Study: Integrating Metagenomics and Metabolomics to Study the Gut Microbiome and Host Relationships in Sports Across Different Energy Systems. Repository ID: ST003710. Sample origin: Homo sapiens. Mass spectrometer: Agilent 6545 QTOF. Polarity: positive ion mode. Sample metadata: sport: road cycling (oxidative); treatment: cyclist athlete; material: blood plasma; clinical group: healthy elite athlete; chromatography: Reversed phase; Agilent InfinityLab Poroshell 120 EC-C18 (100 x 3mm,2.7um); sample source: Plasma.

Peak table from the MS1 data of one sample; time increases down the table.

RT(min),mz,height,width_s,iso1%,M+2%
9.51,1008.234,1.7e3,7,-,-
9.51,959.672,1.6e3,14,-,-
9.51,235.133,1.4e3,13,-,-
9.51,1008.060,1.4e3,12,108,-
9.51,1015.420,1.1e3,6,-,-
9.51,1082.875,1.1e3,12,-,-
9.51,966.894,1.1e3,10,-,-
9.53,1071.246,3.7e3,11,-,-
9.53,1070.928,1.9e3,7,-,-
9.53,1088.324,1.6e3,7,105,-
9.53,1073.119,1.4e3,6,-,-
9.53,1016.235,1.3e3,11,-,-
9.53,1071.745,1.2e3,10,-,-
9.53,346.008,1.1e3,17,-,-
9.55,959.452,1.5e3,8,-,-
9.55,1024.881,1.1e3,8,-,-
9.56,214.253,4.4e3,6,-,-
9.56,1071.619,1.6e3,12,-,-
9.58,1072.746,2.7e3,12,-,-
9.60,316.286,1.5e3,3,-,-
9.61,55.935,2.3e3,18,-,-
9.61,122.055,1.8e3,10,-,-
9.61,1082.744,1.4e3,10,-,-
9.65,77.039,3.3e3,7,-,-
9.65,105.034,3.3e3,4,-,-
9.65,272.259,2.4e3,5,-,-
9.65,1087.002,1.7e3,11,-,-
9.65,68.982,1.1e3,10,-,-
9.65,112.100,1.1e3,14,-,-
9.66,358.296,6.1e3,5,-,-
9.66,660.375,5.6e3,5,56,-
9.66,1087.560,2.1e3,6,53,-
9.66,461.291,1.6e3,4,-,-
9.66,97.953,1.3e3,14,-,-
9.66,96.938,1.0e3,10,-,-
9.68,583.254,4.4e3,8,33,11
9.68,582.247,2.8e3,6,-,-
9.68,270.280,1.6e3,6,-,-
9.70,106.943,1.3e3,20,-,-
9.70,1015.696,1.3e3,8,-,-
9.70,1086.931,1.1e3,6,-,-
9.73,209.154,2.0e3,4,-,-
9.73,1079.629,1.0e3,21,-,-
9.76,1015.537,1.3e3,10,-,-
9.78,228.269,4.5e3,5,25,-
9.78,1087.120,1.5e3,25,-,-
9.78,114.092,1.1e3,16,-,-
9.79,77.941,2.1e3,13,-,-
9.79,1086.942,1.2e3,13,-,-
9.81,165.055,1.1e3,33,-,-
9.83,394.296,3.6e3,5,-,-
9.83,1079.564,1.1e3,9,-,-
9.83,198.186,1.1e3,13,-,-
9.84,585.272,3.6e3,4,-,-
9.84,1079.310,2.0e3,9,-,-
9.84,346.010,1.2e3,18,-,-
9.86,1087.516,1.1e3,4,-,-
9.86,97.007,1.1e3,3,-,-
9.88,1079.321,1.9e3,17,-,-
9.88,1087.259,1.5e3,8,-,-
9.91,84.946,1.0e3,10,-,-
9.93,1023.468,1.4e3,12,-,-
9.93,93.984,1.4e3,27,-,-
9.94,184.074,6.2e3,5,-,-
9.94,371.327,5.6e3,4,26,-
9.94,268.263,5.2e3,4,-,-
9.94,133.065,4.1e3,5,-,-
9.94,461.290,3.2e3,4,-,-
9.94,316.371,1.9e3,7,-,-
9.94,115.054,1.6e3,6,-,-
9.94,99.044,1.6e3,4,-,-
9.96,105.070,6.5e3,4,12,-
9.96,851.397,5.9e3,4,-,-
9.96,104.062,5.3e3,4,-,-
9.96,103.054,5.2e3,5,-,-
9.96,295.117,4.9e3,5,-,-
9.96,397.202,4.9e3,4,-,-
9.96,147.065,4.8e3,4,-,-
9.96,446.254,4.6e3,4,19,-
9.96,91.054,4.4e3,4,-,-
9.96,77.039,4.1e3,6,-,-
9.96,263.128,3.6e3,4,-,-
9.96,117.070,3.5e3,5,-,-
9.96,111.044,3.1e3,4,-,-
9.96,460.270,2.6e3,4,-,-
9.96,120.110,2.2e3,4,-,-
9.96,120.100,2.1e3,4,-,-
9.96,438.236,1.9e3,4,-,-
9.98,69.034,1.5e3,6,-,-
9.98,441.209,1.4e3,4,-,-
9.98,163.111,1.3e3,6,-,-
9.99,177.128,6.7e3,5,-,-
9.99,149.060,5.6e3,6,-,-
9.99,273.111,4.3e3,4,-,-
9.99,195.065,2.5e3,4,-,-
9.99,149.132,1.2e3,8,-,-
9.99,369.352,1.1e3,31,-,-
10.01,1023.418,1.1e3,16,-,-
10.04,167.071,5.6e3,4,-,-
10.04,121.029,4.2e3,5,-,-
